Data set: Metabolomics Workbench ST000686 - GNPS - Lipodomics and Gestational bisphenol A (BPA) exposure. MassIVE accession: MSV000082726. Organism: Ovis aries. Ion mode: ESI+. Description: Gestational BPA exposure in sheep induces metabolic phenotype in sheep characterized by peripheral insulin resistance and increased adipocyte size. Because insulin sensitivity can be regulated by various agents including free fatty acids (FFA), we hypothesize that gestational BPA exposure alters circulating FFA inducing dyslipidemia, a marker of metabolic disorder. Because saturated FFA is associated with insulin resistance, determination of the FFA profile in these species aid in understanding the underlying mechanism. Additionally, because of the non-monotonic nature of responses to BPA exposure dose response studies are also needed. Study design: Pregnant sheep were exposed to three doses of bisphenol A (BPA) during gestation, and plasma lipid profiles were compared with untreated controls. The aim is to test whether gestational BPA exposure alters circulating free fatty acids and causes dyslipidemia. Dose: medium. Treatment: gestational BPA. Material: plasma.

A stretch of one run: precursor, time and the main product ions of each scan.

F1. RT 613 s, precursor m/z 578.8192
71.0885 (5), 83.0853 (4), 95.0869 (10), 135.1155 (6), 149.1339 (4), 247.2433 (5), 265.2552 (11), 266.2591 (6), 301.1412 (100), 460.8452 (4), 576.6437 (8), 578.8190 (67)

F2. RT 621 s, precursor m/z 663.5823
147.1145 (5), 161.1311 (6), 293.2101 (4), 294.2125 (5), 295.2238 (94), 369.3512 (100), 370.3539 (57), 439.2033 (16), 495.2659 (37), 543.9243 (10), 551.3270 (28), 607.3936 (34), 646.6647 (9)

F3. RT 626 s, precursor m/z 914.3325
563.5047 (1), 608.8618 (4), 609.8688 (42), 610.8756 (47), 611.8812 (37), 612.8878 (20), 613.8931 (8), 614.8969 (1), 897.7888 (1), 911.3787 (1), 914.3318 (100)

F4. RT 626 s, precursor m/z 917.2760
610.8741 (3), 611.8816 (18), 612.8864 (100), 613.8929 (74), 614.8956 (11), 914.3893 (3)

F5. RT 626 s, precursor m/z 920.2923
610.8741 (1), 611.8801 (1), 612.8878 (2), 613.8938 (10), 614.8975 (24), 615.9011 (27), 616.9030 (1), 631.8510 (1), 632.8558 (1), 633.8633 (1), 917.3214 (1), 920.2979 (100)

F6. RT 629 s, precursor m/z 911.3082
605.8450 (1), 606.8505 (17), 607.8564 (20), 608.8632 (20), 609.8697 (16), 610.8755 (12), 611.8823 (9), 612.8878 (5), 613.8938 (2), 911.3129 (100)

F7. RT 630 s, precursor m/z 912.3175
565.5198 (4), 589.5215 (3), 591.5365 (23), 593.5512 (3), 603.5361 (5), 607.8559 (19), 608.8622 (23), 609.8688 (22), 610.8757 (15), 611.5052 (3), 611.8805 (11), 612.8870 (7), 613.5203 (6), 613.8923 (3), 625.5195 (8), 639.5388 (2), 895.7805 (8), 912.3195 (100)

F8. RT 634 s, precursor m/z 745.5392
135.1175 (4), 147.1181 (4), 161.1304 (2), 184.0705 (17), 185.0766 (5), 217.1953 (2), 257.2255 (3), 317.1770 (39), 327.2284 (50), 335.1971 (3), 369.3514 (15), 369.3755 (2), 377.2040 (2), 481.3568 (3), 685.6919 (4), 695.5768 (100), 727.7476 (6), 745.5472 (66)

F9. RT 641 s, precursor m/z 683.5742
147.1190 (1), 161.1344 (1), 175.1484 (2), 201.1630 (3), 215.1814 (1), 247.2359 (1), 261.2596 (2), 303.2300 (14), 315.2282 (4), 341.0085 (2), 355.0702 (2), 368.3372 (2), 369.3520 (4), 369.3631 (1), 429.0874 (1), 579.5366 (1), 671.5767 (37), 683.5746 (100)

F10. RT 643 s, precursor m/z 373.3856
110.1062 (15), 123.1086 (15), 136.1176 (14), 137.1246 (22), 147.1151 (17), 148.1214 (44), 163.1382 (28), 176.1480 (37), 179.1671 (17), 191.1704 (26), 203.1704 (18), 220.2081 (34), 244.2122 (15), 267.0010 (15), 269.0065 (15), 286.9077 (16), 355.0707 (20), 357.0697 (100)

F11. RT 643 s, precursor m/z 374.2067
88.1103 (18), 255.2319 (100), 287.8971 (66), 356.0681 (30)

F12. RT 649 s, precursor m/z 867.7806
253.2522 (1), 565.5187 (2), 566.5226 (5), 579.5356 (57), 580.5393 (100), 593.5498 (1), 594.5542 (3), 865.0320 (1)
